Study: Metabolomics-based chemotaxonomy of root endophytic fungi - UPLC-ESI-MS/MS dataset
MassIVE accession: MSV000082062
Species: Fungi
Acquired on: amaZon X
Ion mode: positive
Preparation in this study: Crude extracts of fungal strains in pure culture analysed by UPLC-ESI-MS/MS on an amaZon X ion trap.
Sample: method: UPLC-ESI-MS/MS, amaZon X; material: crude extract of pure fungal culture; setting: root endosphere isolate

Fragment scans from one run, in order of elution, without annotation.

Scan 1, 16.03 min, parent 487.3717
[264.1038, 28]; [304.2914, 13]; [305.1556, 95]; [306.1444, 13]; [315.1773, 16]; [359.2007, 15]; [390.8968, 10]; [409.1546, 11]; [415.2608, 14]; [420.2952, 12];
[427.2732, 16]; [428.2893, 11]; [429.3084, 31]; [439.3456, 10]; [440.8476, 10]; [441.3094, 33]; [443.0564, 11]; [443.2574, 16]; [445.2322, 100]; [446.2621, 43];
[449.3013, 13]; [466.2094, 12]; [468.0131, 10]; [468.4162, 14]; [469.1945, 17]; [471.3093, 20]; [477.7817, 10]; [485.3570, 40]

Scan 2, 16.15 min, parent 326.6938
[113.1444, 26]; [127.9906, 14]; [129.1347, 16]; [137.0848, 18]; [184.1246, 26]; [187.2144, 100]; [187.9376, 16]; [198.9799, 98]; [225.1462, 43]; [227.2694, 29];
[230.1015, 44]; [231.0290, 79]; [239.2642, 17]; [243.1155, 20]; [246.2545, 22]; [253.1071, 21]; [269.1085, 32]; [271.0416, 25]; [276.1468, 14]; [283.2211, 17];
[285.2189, 30]; [293.1347, 24]; [294.0887, 20]; [295.0674, 38]; [306.1467, 15]; [307.1735, 20]; [308.2064, 19]; [313.0541, 21]

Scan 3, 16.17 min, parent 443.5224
[145.1611, 11]; [189.0093, 11]; [225.1156, 14]; [261.1122, 100]; [262.1273, 14]; [271.0790, 19]; [315.1973, 18]; [316.1698, 21]; [316.9835, 9]; [323.2062, 13];
[326.1780, 9]; [329.0694, 10]; [337.0672, 19]; [340.1567, 10]; [384.2860, 14]; [385.3133, 33]; [395.2583, 11]; [397.2596, 26]; [399.3282, 18]; [403.2371, 18];
[410.7259, 10]; [423.3565, 27]; [424.3052, 19]; [425.0248, 14]; [425.2479, 17]; [426.2967, 28]; [427.3824, 20]; [441.2938, 23]

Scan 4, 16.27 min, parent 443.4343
[199.0700, 14]; [217.1215, 15]; [255.0431, 14]; [261.0217, 100]; [261.2358, 31]; [270.1160, 15]; [271.0264, 14]; [306.8473, 15]; [311.3683, 19]; [329.2477, 18];
[330.2100, 21]; [331.0904, 21]; [341.3666, 17]; [370.1785, 16]; [382.3529, 18]; [383.2494, 19]; [385.1861, 63]; [397.2928, 18]; [398.2102, 14]; [399.2126, 58];
[401.1947, 26]; [407.4487, 16]; [423.2966, 28]; [424.1871, 68]; [425.1800, 37]; [426.3000, 23]; [427.1771, 22]; [441.1535, 14]

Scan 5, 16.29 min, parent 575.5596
[217.0813, 10]; [237.0081, 10]; [295.1979, 19]; [318.1662, 11]; [320.1437, 14]; [325.2704, 39]; [350.0851, 11]; [353.2227, 13]; [393.1698, 100]; [394.1835, 12];
[403.1319, 16]; [405.2904, 31]; [410.1567, 10]; [425.3381, 20]; [455.2675, 20]; [463.9596, 12]; [475.3847, 11]; [517.0494, 11]; [517.3452, 18]; [529.2874, 17];
[531.3217, 12]; [535.3647, 58]; [546.4105, 14]; [547.1279, 20]; [556.3275, 17]; [558.3937, 17]; [559.3467, 28]; [573.3574, 30]

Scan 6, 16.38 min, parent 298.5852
[111.0529, 74]; [167.0534, 26]; [194.9247, 17]; [195.1847, 20]; [252.8438, 22]; [262.1421, 15]; [268.1800, 100]; [281.0843, 70]

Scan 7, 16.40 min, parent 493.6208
[269.1172, 12]; [381.2383, 100]; [382.2613, 17]

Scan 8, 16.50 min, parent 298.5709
[101.1345, 7]; [187.9576, 11]; [195.0174, 5]; [200.0219, 38]; [201.0216, 52]; [204.0843, 19]; [217.9904, 12]; [236.9283, 24]; [252.8031, 100]; [262.1778, 21];
[267.9033, 26]; [268.0541, 15]; [279.1468, 11]; [283.2724, 95]

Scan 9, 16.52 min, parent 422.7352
[134.0989, 70]; [135.1328, 8]; [148.0572, 11]; [196.1151, 4]; [238.1273, 5]; [296.2341, 18]; [297.2027, 6]; [322.2558, 11]; [336.2699, 100]; [337.2260, 47];
[338.2695, 7]; [350.3074, 10]

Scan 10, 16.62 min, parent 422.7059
[134.1196, 58]; [135.1074, 6]; [148.1251, 14]; [296.2409, 12]; [322.1925, 11]; [323.2658, 4]; [336.2415, 100]; [337.2794, 54]; [338.2477, 8]; [350.2762, 8];
[351.2939, 6]

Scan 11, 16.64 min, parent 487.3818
[185.0822, 9]; [217.0684, 7]; [247.1180, 8]; [301.2009, 7]; [305.1546, 100]; [315.0123, 7]; [315.2551, 7]; [318.0874, 7]; [337.1641, 10]; [345.1990, 8];
[353.1081, 10]; [358.7704, 6]; [371.2373, 10]; [415.2607, 10]; [429.3102, 28]; [431.1912, 11]; [441.2769, 17]; [443.3010, 7]; [444.1907, 8]; [445.2158, 97];
[446.3354, 18]; [447.2897, 19]; [467.3453, 21]; [468.3340, 8]; [469.1924, 14]; [471.1977, 17]; [477.9053, 7]; [485.3002, 21]

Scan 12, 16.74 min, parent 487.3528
[205.1813, 14]; [260.1527, 10]; [271.1166, 13]; [305.1522, 87]; [306.1052, 21]; [315.1962, 18]; [329.1396, 13]; [337.1946, 9]; [380.9594, 10]; [383.2015, 10];
[390.0592, 10]; [426.4239, 12]; [428.1102, 12]; [429.2951, 45]; [430.3295, 10]; [431.2059, 11]; [441.2944, 36]; [442.2802, 15]; [443.3112, 14]; [445.2342, 100];
[446.3359, 14]; [447.3593, 15]; [464.3998, 11]; [467.3260, 19]; [468.3993, 20]; [470.3610, 12]; [471.2523, 20]; [485.3199, 33]

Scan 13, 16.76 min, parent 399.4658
[132.9905, 21]; [147.0191, 18]; [199.0408, 23]; [217.1008, 100]; [240.2628, 25]; [268.3366, 16]; [270.9596, 19]; [284.1534, 22]; [295.9281, 19]; [297.1606, 18];
[298.7404, 21]; [299.0923, 36]; [300.0568, 17]; [311.2896, 51]; [313.0538, 29]; [326.2432, 20]; [328.1558, 17]; [336.0844, 18]; [337.1179, 24]; [341.1875, 46];
[341.3611, 19]; [353.1180, 41]; [361.4471, 29]; [370.1936, 22]; [382.2687, 45]; [382.9909, 19]; [383.3375, 22]; [390.2094, 20]

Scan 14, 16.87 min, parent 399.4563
[138.1468, 24]; [171.0848, 21]; [199.0384, 80]; [206.1785, 22]; [217.1016, 50]; [228.2718, 20]; [230.2032, 23]; [240.1902, 46]; [257.2091, 28]; [270.2104, 37];
[296.3162, 19]; [297.0532, 20]; [298.3413, 23]; [299.1175, 95]; [311.3080, 100]; [318.7717, 23]; [329.0844, 27]; [338.7103, 24]; [339.2408, 20]; [340.2332, 44];
[341.3785, 39]; [352.3140, 36]; [355.1772, 20]; [370.1469, 28]; [380.3097, 29]; [381.3170, 71]; [383.3009, 40]; [397.7036, 49]

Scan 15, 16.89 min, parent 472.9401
[172.0788, 27]; [253.0850, 23]; [305.1456, 100]; [329.7616, 27]; [330.1273, 26]; [341.1718, 46]; [342.1166, 29]; [343.1852, 21]; [345.1559, 35]; [359.1714, 28];
[361.1376, 35]; [366.1133, 21]; [393.1785, 23]; [408.2211, 21]; [413.1697, 31]; [415.3856, 50]; [416.3242, 30]; [417.1878, 29]; [428.2440, 63]; [429.3482, 40];
[431.2422, 88]; [435.7820, 20]; [441.3874, 21]; [442.2911, 29]; [455.0921, 20]; [455.3071, 35]; [457.1707, 26]; [471.3271, 27]

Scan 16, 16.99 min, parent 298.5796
[167.1795, 77]; [185.0219, 26]; [186.0215, 43]; [196.1164, 18]; [202.0832, 13]; [211.0840, 50]; [237.0686, 51]; [238.9295, 31]; [240.0845, 100]; [253.1956, 100];
[262.0216, 24]; [263.2721, 23]; [273.7406, 37]; [276.1771, 12]; [280.8859, 5]; [281.1906, 59]; [291.7354, 10]

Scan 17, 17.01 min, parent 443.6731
[171.1649, 16]; [205.9949, 10]; [220.9280, 10]; [261.0968, 100]; [262.0037, 11]; [271.1922, 24]; [290.3032, 10]; [297.0864, 10]; [309.3413, 25]; [311.2200, 12];
[315.2071, 30]; [317.0923, 10]; [331.2278, 14]; [350.9120, 10]; [355.1680, 10]; [382.2463, 11]; [383.3160, 20]; [385.2065, 17]; [388.1817, 10]; [397.1336, 23];
[399.1664, 27]; [403.1151, 13]; [423.3620, 19]; [424.3702, 12]; [425.3254, 22]; [426.2613, 25]; [427.2755, 14]; [441.2176, 18]

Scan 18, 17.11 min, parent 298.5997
[212.2701, 34]; [239.1786, 49]; [252.7258, 100]; [253.1855, 8]; [254.0815, 30]; [254.9934, 34]; [268.2404, 89]; [274.9905, 56]; [280.0122, 97]; [285.8965, 30]

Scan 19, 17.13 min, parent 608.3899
[237.9791, 10]; [294.0855, 58]; [295.1453, 25]; [312.0928, 18]; [319.2754, 8]; [355.0465, 36]; [419.2980, 7]; [429.1790, 7]; [463.2661, 10]; [467.2592, 15];
[468.3477, 8]; [495.2533, 10]; [535.1957, 8]; [536.2941, 10]; [549.3988, 10]; [551.2590, 11]; [563.4344, 11]; [568.3817, 7]; [574.3578, 9]; [580.3643, 31];
[581.2827, 14]; [588.4592, 9]; [589.1932, 8]; [590.3652, 17]; [591.4042, 11]; [603.2811, 16]; [605.3616, 11]; [606.3645, 100]

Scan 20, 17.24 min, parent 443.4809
[170.8655, 14]; [229.0748, 15]; [261.1061, 100]; [262.1121, 21]; [269.1781, 14]; [301.0848, 36]; [309.3376, 20]; [315.2383, 23]; [316.0549, 18]; [335.3387, 16];
[345.1468, 16]; [382.1963, 14]; [384.2676, 17]; [385.2295, 79]; [385.3544, 20]; [397.2939, 19]; [399.1534, 36]; [403.1221, 24]; [407.3536, 22]; [409.3655, 14];
[422.2720, 18]; [422.7250, 19]; [423.3179, 21]; [425.2063, 23]; [426.2492, 19]; [427.2074, 36]; [429.0001, 19]; [441.4612, 16]

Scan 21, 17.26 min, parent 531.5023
[183.1623, 10]; [279.9909, 10]; [331.0851, 14]; [345.1470, 11]; [349.0912, 100]; [350.1808, 33]; [359.0865, 10]; [362.8751, 12]; [363.1213, 16]; [411.3638, 13];
[448.2937, 9]; [457.2519, 10]; [458.5127, 17]; [471.3968, 11]; [473.2554, 42]; [482.0232, 10]; [483.2088, 12]; [485.2767, 34]; [486.1740, 15]; [487.2562, 19];
[489.2415, 19]; [491.3147, 14]; [503.3665, 10]; [511.3797, 10]; [512.3583, 11]; [513.4031, 23]; [515.2097, 37]; [529.3342, 59]

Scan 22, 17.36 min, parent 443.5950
[173.2109, 12]; [187.0228, 11]; [226.8705, 23]; [261.1323, 100]; [262.0814, 11]; [301.2780, 14]; [306.7802, 30]; [311.3500, 27]; [315.1908, 32]; [333.1731, 13];
[337.1221, 26]; [339.0632, 11]; [340.2973, 10]; [382.4309, 14]; [383.2191, 18]; [385.3310, 20]; [386.1608, 14]; [392.7264, 11]; [397.2074, 18]; [399.0542, 12];
[399.2449, 27]; [403.2202, 13]; [406.1471, 13]; [408.2303, 11]; [410.7369, 14]; [420.9783, 12]; [425.1948, 36]; [427.2263, 23]

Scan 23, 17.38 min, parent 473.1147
[265.1984, 32]; [305.1419, 72]; [306.1414, 31]; [307.9899, 27]; [330.1606, 86]; [338.9325, 25]; [344.1447, 39]; [361.1923, 40]; [371.1404, 20]; [387.1454, 25];
[397.1769, 30]; [399.2467, 24]; [415.2856, 100]; [425.3543, 24]; [427.2004, 38]; [428.1920, 20]; [429.3078, 35]; [431.3432, 53]; [435.7646, 21]; [436.2469, 31];
[444.7414, 22]; [450.9947, 21]; [453.1319, 24]; [454.2645, 24]; [455.1069, 35]; [456.3036, 62]; [457.2774, 21]; [471.3315, 70]

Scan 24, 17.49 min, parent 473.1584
[231.0943, 38]; [267.1045, 32]; [300.2465, 42]; [305.1585, 49]; [341.1091, 38]; [343.1708, 48]; [345.7838, 44]; [356.2361, 32]; [388.7545, 28]; [397.4251, 34];
[400.1837, 38]; [408.7814, 63]; [409.8065, 33]; [413.3032, 35]; [414.2482, 42]; [415.2821, 100]; [417.2701, 50]; [418.2526, 31]; [422.2984, 30]; [429.2044, 46];
[431.1950, 55]; [436.2658, 50]; [437.4134, 28]; [454.2298, 28]; [455.3465, 85]; [456.2275, 27]; [457.2146, 28]; [471.2339, 48]

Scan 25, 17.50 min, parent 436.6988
[134.0972, 19]; [148.1847, 16]; [162.0642, 5]; [183.0844, 4]; [194.9207, 5]; [294.1633, 5]; [310.2468, 5]; [312.1476, 4]; [322.2568, 12]; [323.2799, 5];
[336.2763, 94]; [337.2675, 30]; [350.2838, 100]; [351.2648, 41]; [352.2703, 5]; [364.2182, 5]; [365.3173, 4]; [366.2635, 6]; [377.3441, 4]; [378.1484, 5];
[379.2972, 6]; [388.8094, 5]; [389.0855, 4]; [389.7867, 5]; [391.1959, 13]; [392.4004, 4]; [393.2323, 6]; [419.3277, 10]

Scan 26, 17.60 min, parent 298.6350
[147.1136, 10]; [180.8348, 10]; [186.2091, 26]; [186.9573, 6]; [189.8975, 9]; [198.8020, 4]; [200.1466, 12]; [208.8336, 5]; [219.1758, 6]; [250.8349, 7];
[252.8577, 35]; [253.0305, 10]; [256.2405, 42]; [262.0216, 21]; [268.2719, 27]; [269.8348, 9]; [273.8033, 100]; [274.8049, 14]; [275.0351, 6]; [282.3345, 25];
[283.8639, 10]

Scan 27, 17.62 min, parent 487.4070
[190.9366, 9]; [305.0934, 47]; [306.1093, 14]; [318.6878, 9]; [337.1451, 24]; [338.1382, 12]; [339.1225, 26]; [344.1044, 18]; [344.6770, 9]; [345.2017, 23];
[361.8680, 9]; [391.2294, 13]; [414.2129, 9]; [426.3334, 12]; [429.3484, 42]; [439.6891, 13]; [440.3073, 10]; [440.7154, 9]; [441.1754, 12]; [442.1677, 12];
[445.2661, 100]; [465.4063, 19]; [467.3679, 15]; [468.3831, 15]; [470.2839, 9]; [471.2245, 20]; [472.5322, 11]; [485.3810, 17]

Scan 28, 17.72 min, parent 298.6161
[112.9597, 52]; [158.0675, 24]; [177.1467, 60]; [208.8661, 22]; [210.9908, 61]; [213.9906, 51]; [220.0531, 38]; [237.1158, 50]; [252.7885, 40]; [268.7716, 25];
[270.7478, 27]; [271.0879, 40]; [273.7095, 100]; [275.8966, 44]; [276.9367, 70]; [281.0642, 42]; [282.9885, 22]; [291.7404, 42]; [297.0841, 31]

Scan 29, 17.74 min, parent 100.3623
[100.5875, 100]

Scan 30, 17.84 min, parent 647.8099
[235.0249, 8]; [253.0763, 6]; [291.0577, 18]; [292.0384, 7]; [329.1309, 25]; [347.1975, 17]; [367.2736, 5]; [385.2084, 45]; [386.3065, 8]; [403.2240, 6];
[423.0784, 6]; [441.2655, 100]; [442.2648, 36]; [479.3285, 7]; [481.4884, 4]; [535.3453, 9]; [577.9590, 8]; [591.3030, 39]; [592.4075, 18]; [610.0433, 4];
[612.3649, 6]; [623.4097, 6]; [628.7705, 6]; [637.7966, 4]; [638.6423, 6]

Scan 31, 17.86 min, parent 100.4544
[100.1833, 100]; [100.4221, 100]

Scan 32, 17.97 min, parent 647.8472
[235.0657, 7]; [291.0523, 9]; [329.1496, 19]; [330.1414, 7]; [347.2563, 12]; [385.1847, 35]; [386.2397, 11]; [423.1982, 5]; [441.2958, 100]; [442.2561, 33];
[535.3048, 10]; [591.3495, 53]; [592.3163, 14]; [637.3008, 4]; [639.1046, 5]

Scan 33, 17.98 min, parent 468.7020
[184.9840, 47]; [298.2273, 49]; [329.1799, 39]; [330.1663, 49]; [334.1033, 40]; [335.2211, 86]; [337.0843, 100]; [339.2387, 90]; [343.6989, 38]; [373.4529, 38];
[378.6782, 51]; [379.2140, 39]; [385.2464, 63]; [387.3469, 57]; [392.4471, 38]; [406.7630, 42]; [439.1526, 41]; [440.3161, 49]; [441.2540, 81]; [447.1651, 64];
[448.4335, 68]; [448.9982, 38]; [449.4040, 44]; [451.1913, 85]; [459.2849, 37]; [459.7000, 68]; [460.1584, 43]; [467.1164, 44]

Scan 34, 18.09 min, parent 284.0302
[134.1328, 9]; [149.0694, 9]; [184.0137, 64]; [202.0156, 45]; [203.0086, 100]; [203.8716, 7]; [204.0647, 8]; [204.9193, 6]; [205.8723, 13]; [212.1428, 6];
[220.8325, 25]; [221.1570, 29]; [222.0285, 18]; [224.9286, 8]; [241.8620, 33]; [242.8206, 18]; [243.8438, 9]; [247.2421, 36]; [257.9041, 7]; [258.9331, 15];
[259.8446, 40]; [260.2414, 8]; [260.7988, 14]; [261.8374, 17]; [262.9172, 7]; [265.2607, 53]; [271.8217, 6]; [278.8585, 14]

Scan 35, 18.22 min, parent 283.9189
[121.1441, 6]; [137.1299, 9]; [149.1625, 10]; [163.0990, 7]; [184.0179, 100]; [201.9769, 44]; [202.9855, 33]; [203.9558, 7]; [205.1617, 10]; [219.8928, 13];
[220.9436, 16]; [222.1804, 6]; [224.7401, 6]; [240.8525, 6]; [241.8615, 48]; [242.7961, 14]; [243.7784, 8]; [247.2775, 34]; [259.7852, 30]; [260.2224, 7];
[260.7429, 7]; [261.8081, 11]; [262.2429, 6]; [262.9673, 6]; [264.2358, 8]; [264.8638, 6]; [265.2403, 44]; [272.9415, 6]

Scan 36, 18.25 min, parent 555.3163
[326.1458, 29]; [371.2004, 19]; [455.1902, 40]; [456.2335, 24]; [457.2078, 21]; [471.3343, 16]; [473.3519, 100]; [474.3516, 56]; [476.2237, 25]; [494.5285, 18];
[496.9096, 14]; [502.4955, 19]; [508.0413, 15]; [511.1631, 15]; [523.8976, 17]; [526.7587, 34]; [530.3721, 32]; [531.3334, 21]; [533.1635, 46]; [533.6758, 14];
[536.0114, 25]; [536.4005, 41]; [537.0927, 28]; [538.1836, 22]; [541.7499, 21]; [542.7686, 26]; [544.9294, 34]; [546.1201, 16]

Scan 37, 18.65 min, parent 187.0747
[113.0324, 27]; [114.9908, 61]; [129.0277, 15]; [133.9537, 15]; [135.9215, 43]; [139.8875, 16]; [140.9861, 83]; [142.9890, 29]; [143.9013, 25]; [145.9861, 17];
[155.0954, 17]; [158.9659, 36]; [159.9207, 17]; [161.8976, 29]; [163.8939, 100]

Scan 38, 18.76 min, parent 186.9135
[114.9863, 100]; [128.9238, 23]; [135.9888, 45]; [140.0531, 18]; [141.0058, 80]; [143.9680, 65]; [146.0136, 27]; [153.9146, 18]; [154.9975, 35]; [156.9047, 26];
[158.8988, 21]; [162.0245, 66]; [163.9293, 86]; [168.0078, 15]; [169.0053, 17]; [178.0531, 16]; [181.8180, 14]

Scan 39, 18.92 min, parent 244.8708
[120.1485, 4]; [171.0653, 6]; [173.0040, 100]; [184.0109, 15]; [198.0355, 5]; [200.9219, 5]; [202.0095, 10]; [202.9261, 7]; [203.9957, 4]; [215.1645, 6];
[217.0142, 5]; [219.9158, 5]; [221.1866, 6]; [221.8620, 10]; [225.0639, 8]; [226.0167, 5]; [227.0882, 9]; [228.9845, 7]

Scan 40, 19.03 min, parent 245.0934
[120.1054, 15]; [170.9832, 13]; [172.9915, 100]; [183.9801, 27]; [184.9281, 5]; [199.9426, 4]; [201.9167, 15]; [202.9262, 8]; [203.9597, 5]; [215.0157, 5];
[216.1019, 5]; [217.1021, 13]; [219.9849, 9]; [220.9485, 14]; [221.9047, 12]; [222.9505, 4]; [226.0154, 12]; [227.1335, 5]; [228.9818, 10]; [232.8034, 5];
[234.7336, 6]

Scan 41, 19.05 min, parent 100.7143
[100.0684, 20]; [101.1688, 100]

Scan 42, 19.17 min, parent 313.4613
[122.0845, 22]; [136.8661, 22]; [137.1152, 38]; [138.1761, 23]; [192.9050, 21]; [227.1158, 25]; [239.1220, 51]; [243.2162, 34]; [251.1781, 24]; [253.1544, 39];
[257.2971, 100]; [271.7338, 26]; [275.9283, 23]; [278.2096, 25]; [282.0915, 60]; [282.8965, 36]; [283.8656, 26]; [285.7347, 42]; [286.9615, 22]; [289.7812, 31];
[290.1197, 21]; [293.8511, 34]; [294.2062, 25]; [296.1584, 35]; [296.8502, 36]; [304.3030, 22]; [305.8969, 19]; [308.9288, 23]

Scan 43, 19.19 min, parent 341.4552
[108.0632, 34]; [117.1342, 38]; [123.1190, 59]; [137.1433, 55]; [141.9983, 27]; [149.1258, 52]; [150.9283, 40]; [167.2093, 29]; [199.1017, 61]; [201.0841, 28];
[220.2255, 60]; [242.8344, 31]; [248.2719, 34]; [266.2410, 24]; [273.0217, 27]; [280.7094, 23]; [283.9905, 25]; [285.2707, 100]; [296.9219, 89]; [312.3031, 22];
[314.2104, 39]; [319.3692, 42]; [321.2292, 28]; [322.1874, 27]; [323.1189, 33]; [324.1500, 66]; [339.0224, 43]

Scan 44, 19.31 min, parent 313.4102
[111.0757, 28]; [113.0222, 31]; [123.1406, 77]; [137.0844, 26]; [151.1706, 52]; [163.2094, 27]; [165.1784, 41]; [177.9902, 25]; [187.1088, 26]; [188.1079, 61];
[189.0165, 32]; [201.1514, 62]; [213.0053, 44]; [215.1779, 29]; [235.9665, 37]; [239.1152, 56]; [257.2541, 100]; [270.8967, 33]; [280.0217, 29]; [283.7921, 39];
[289.7807, 27]; [290.7403, 37]; [294.1574, 44]; [294.8694, 37]; [295.1509, 29]; [295.7543, 68]; [304.1152, 32]; [306.8058, 52]

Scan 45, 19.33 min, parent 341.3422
[111.9593, 47]; [117.1359, 62]; [149.0843, 62]; [165.1507, 49]; [180.1468, 61]; [206.9906, 58]; [213.0675, 38]; [215.9904, 42]; [217.2093, 42]; [227.0530, 49];
[243.1501, 47]; [247.1904, 65]; [265.2285, 100]; [285.0215, 36]; [285.2433, 88]; [294.8143, 36]; [296.0427, 40]; [303.2410, 48]; [304.1782, 35]; [312.1011, 49];
[313.1156, 68]; [321.0322, 45]; [322.3942, 39]; [323.0511, 79]; [323.7335, 53]; [324.1791, 33]; [327.7720, 36]; [339.1476, 35]
